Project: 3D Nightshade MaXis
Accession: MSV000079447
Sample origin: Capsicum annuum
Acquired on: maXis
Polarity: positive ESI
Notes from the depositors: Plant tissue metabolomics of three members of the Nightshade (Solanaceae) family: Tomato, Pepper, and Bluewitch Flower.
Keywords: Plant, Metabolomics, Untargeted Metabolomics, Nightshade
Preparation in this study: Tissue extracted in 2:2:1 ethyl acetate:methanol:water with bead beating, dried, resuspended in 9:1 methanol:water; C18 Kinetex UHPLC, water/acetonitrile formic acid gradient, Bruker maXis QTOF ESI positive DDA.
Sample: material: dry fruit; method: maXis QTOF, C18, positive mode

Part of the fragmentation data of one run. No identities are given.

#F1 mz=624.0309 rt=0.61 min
393.9685 <33>
455.9849 <44>
475.9928 <31>
477.9886 <80>
540.0045 <175>
558.0156 <57>
622.0286 <999>
624.0297 <33>

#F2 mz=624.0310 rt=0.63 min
393.9704 <46>
415.9706 <32>
455.9878 <45>
475.9900 <31>
477.9866 <58>
540.0045 <178>
558.0151 <50>
622.0283 <999>

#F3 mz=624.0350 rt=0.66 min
393.9692 <33>
455.9853 <45>
477.9887 <59>
540.0045 <114>
622.0289 <999>

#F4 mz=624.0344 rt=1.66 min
393.9696 <30>
413.9760 <30>
455.9868 <35>
475.9942 <37>
477.9878 <84>
540.0045 <155>
558.0135 <64>
622.0290 <999>

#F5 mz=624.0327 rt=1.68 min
393.9673 <40>
415.9696 <31>
455.9849 <38>
475.9924 <48>
477.9887 <42>
540.0055 <152>
558.0149 <39>
622.0294 <999>

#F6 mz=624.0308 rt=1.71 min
393.9683 <38>
455.9847 <32>
475.9917 <36>
477.9881 <44>
540.0045 <127>
558.0122 <43>
622.0286 <999>

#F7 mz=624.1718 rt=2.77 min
177.0535 <39>
393.9695 <37>
455.9868 <32>
475.9911 <32>
477.9865 <74>
540.0042 <166>
558.0140 <45>
622.0288 <999>

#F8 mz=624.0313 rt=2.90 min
393.9688 <50>
413.9754 <31>
477.9887 <50>
540.0047 <137>
558.0157 <60>
622.0286 <999>

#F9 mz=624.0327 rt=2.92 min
393.9696 <35>
415.9717 <37>
455.9863 <30>
475.9910 <42>
477.9885 <75>
540.0057 <167>
558.0175 <49>
622.0295 <999>

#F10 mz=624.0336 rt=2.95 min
317.0652 <33>
351.9584 <31>
393.9709 <53>
475.9937 <47>
477.9874 <73>
540.0045 <142>
558.0161 <58>
622.0286 <999>

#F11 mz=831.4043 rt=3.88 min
120.0803 <62>
146.0585 <115>
183.1502 <50>
217.1340 <134>
250.1543 <999>
251.1566 <155>
293.1306 <53>
309.1210 <79>
310.1906 <199>
312.2058 <97>
338.1870 <155>
339.1880 <89>
356.1924 <107>
363.0890 <104>
829.3899 <127>

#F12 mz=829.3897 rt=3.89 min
120.0803 <72>
137.0717 <44>
146.0603 <52>
194.1405 <31>
222.1592 <51>
250.1543 <999>
251.1572 <169>
265.1317 <34>
282.1111 <34>
293.1273 <32>
309.1177 <37>
310.1900 <113>
311.1943 <39>
312.2031 <50>
338.1853 <168>
339.1884 <45>
356.1960 <66>
363.0912 <31>
474.2026 <42>
829.3845 <81>

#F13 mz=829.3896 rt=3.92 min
120.0823 <72>
146.0598 <118>
177.0576 <52>
194.1401 <37>
222.1595 <56>
250.1547 <999>
251.1561 <218>
252.1559 <39>
310.1921 <109>
311.2018 <42>
312.2076 <133>
338.1859 <157>
356.1958 <62>
363.0874 <90>
365.1030 <82>
429.1749 <50>
474.1938 <48>
667.3235 <45>
668.3398 <43>
723.3497 <51>
811.3759 <38>
829.3885 <96>

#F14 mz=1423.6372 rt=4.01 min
111.0452 <36>
145.0287 <101>
177.0548 <999>
178.0575 <117>
195.0651 <51>
231.0702 <46>
239.0922 <33>
247.0594 <31>
261.0756 <38>
287.0892 <39>
305.1010 <254>
306.1038 <34>
309.1178 <50>
323.1108 <272>
324.1165 <57>
325.1149 <54>
485.1643 <112>

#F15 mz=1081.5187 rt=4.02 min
137.0599 <33>
145.0268 <127>
177.0540 <999>
178.0576 <134>
231.0608 <30>
305.1008 <107>
323.1118 <71>

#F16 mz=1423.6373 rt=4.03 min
111.0427 <97>
129.0545 <44>
145.0269 <106>
177.0538 <999>
178.0588 <72>
305.1026 <62>
323.1094 <328>
324.1152 <41>
339.1071 <48>
485.1679 <79>

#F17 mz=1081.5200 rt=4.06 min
129.0541 <46>
137.0591 <32>
145.0288 <102>
177.0539 <999>
178.0569 <105>
243.1027 <46>
247.0608 <41>
287.0910 <45>
305.0999 <201>
323.1106 <73>
433.1475 <35>

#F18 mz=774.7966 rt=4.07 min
135.1178 <49>
145.0274 <123>
145.0525 <45>
147.1167 <45>
158.9951 <40>
161.1295 <42>
177.0542 <999>
178.0561 <86>
201.0056 <118>
219.0168 <57>
237.0261 <87>
261.0264 <444>
262.0326 <65>
279.0370 <324>
303.0403 <53>
305.0974 <109>
311.0400 <64>
321.0454 <118>
329.0497 <52>
335.0634 <55>
345.0468 <41>
345.2073 <51>
347.0660 <48>
363.0599 <49>
381.0689 <42>
389.0369 <197>
390.0422 <55>
407.0461 <55>
467.0638 <146>
489.2488 <131>
583.1336 <70>
601.1403 <43>
686.1604 <39>

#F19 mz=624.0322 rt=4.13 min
393.9710 <33>
415.9687 <35>
475.9909 <47>
477.9888 <57>
540.0039 <144>
558.0137 <40>
622.0285 <999>

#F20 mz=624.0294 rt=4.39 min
393.9711 <38>
475.9911 <48>
477.9879 <60>
540.0051 <131>
558.0154 <61>
622.0284 <999>

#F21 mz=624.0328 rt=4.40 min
393.9702 <43>
415.9757 <32>
455.9836 <36>
475.9927 <39>
477.9876 <70>
540.0049 <191>
558.0173 <67>
622.0287 <999>

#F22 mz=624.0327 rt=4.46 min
475.9938 <37>
477.9857 <65>
540.0056 <137>
558.0152 <46>
622.0286 <999>

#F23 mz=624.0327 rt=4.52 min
393.9675 <31>
455.9858 <35>
475.9929 <39>
477.9872 <59>
540.0063 <118>
558.0157 <47>
622.0283 <999>

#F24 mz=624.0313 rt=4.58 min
393.9671 <35>
455.9871 <41>
475.9900 <46>
477.9891 <66>
540.0059 <177>
558.0148 <52>
622.0286 <999>
624.0306 <34>

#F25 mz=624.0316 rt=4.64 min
393.9710 <45>
413.9766 <31>
455.9843 <33>
475.9911 <47>
477.9901 <74>
540.0033 <187>
541.0037 <34>
558.0162 <66>
622.0288 <999>
624.0327 <36>

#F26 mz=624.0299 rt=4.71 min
393.9679 <59>
455.9846 <30>
475.9948 <63>
477.9874 <84>
540.0043 <169>
541.0048 <31>
558.0127 <68>
622.0286 <999>

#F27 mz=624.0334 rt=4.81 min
393.9693 <38>
475.9923 <37>
477.9899 <61>
540.0059 <145>
558.0174 <48>
622.0294 <999>
624.0277 <33>

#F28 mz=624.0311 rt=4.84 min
331.9534 <33>
393.9681 <39>
415.9726 <36>
455.9849 <45>
477.9853 <86>
540.0053 <140>
558.0154 <55>
622.0295 <999>
624.0363 <37>

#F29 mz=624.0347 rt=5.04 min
331.9528 <34>
393.9693 <47>
413.9770 <32>
475.9941 <43>
477.9875 <66>
540.0064 <148>
558.0151 <53>
622.0286 <999>

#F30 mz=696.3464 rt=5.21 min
149.1325 <376>
261.2223 <785>
277.1372 <282>
353.2627 <284>
358.1625 <595>
358.6622 <494>
537.3022 <999>

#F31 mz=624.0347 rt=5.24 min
393.9673 <54>
455.9828 <41>
475.9916 <43>
477.9872 <68>
540.0053 <159>
558.0144 <69>
622.0291 <999>

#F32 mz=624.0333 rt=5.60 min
289.9412 <34>
393.9698 <58>
413.9764 <38>
415.9718 <32>
455.9862 <33>
475.9933 <39>
477.9878 <82>
540.0037 <189>
558.0170 <57>
622.0291 <999>
624.0355 <45>

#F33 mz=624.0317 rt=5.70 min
331.9526 <37>
393.9685 <37>
475.9943 <34>
477.9886 <48>
540.0043 <150>
558.0139 <46>
622.0288 <999>

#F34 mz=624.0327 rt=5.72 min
393.9712 <43>
455.9862 <32>
475.9909 <51>
477.9889 <56>
540.0051 <144>
558.0146 <62>
622.0293 <999>

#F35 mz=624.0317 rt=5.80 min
331.9548 <50>
393.9703 <41>
455.9870 <40>
475.9920 <43>
477.9885 <65>
540.0043 <177>
558.0135 <48>
622.0296 <999>

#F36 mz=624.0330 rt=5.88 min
393.9698 <42>
413.9762 <30>
415.9694 <32>
455.9847 <38>
475.9912 <44>
477.9880 <79>
540.0026 <151>
558.0140 <67>
622.0288 <999>
624.0352 <30>

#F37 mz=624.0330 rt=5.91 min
393.9697 <48>
415.9723 <36>
455.9881 <43>
475.9938 <45>
477.9911 <61>
540.0046 <149>
558.0150 <58>
622.0290 <999>
624.0357 <31>

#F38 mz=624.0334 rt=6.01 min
393.9705 <37>
415.9700 <35>
475.9922 <48>
477.9871 <65>
540.0041 <150>
558.0172 <44>
622.0291 <999>

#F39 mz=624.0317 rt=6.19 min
331.9522 <31>
393.9691 <65>
415.9719 <33>
455.9868 <43>
475.9938 <31>
477.9863 <80>
540.0038 <144>
558.0146 <71>
622.0287 <999>
624.0293 <45>

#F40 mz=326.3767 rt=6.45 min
186.2210 <150>
326.3765 <999>
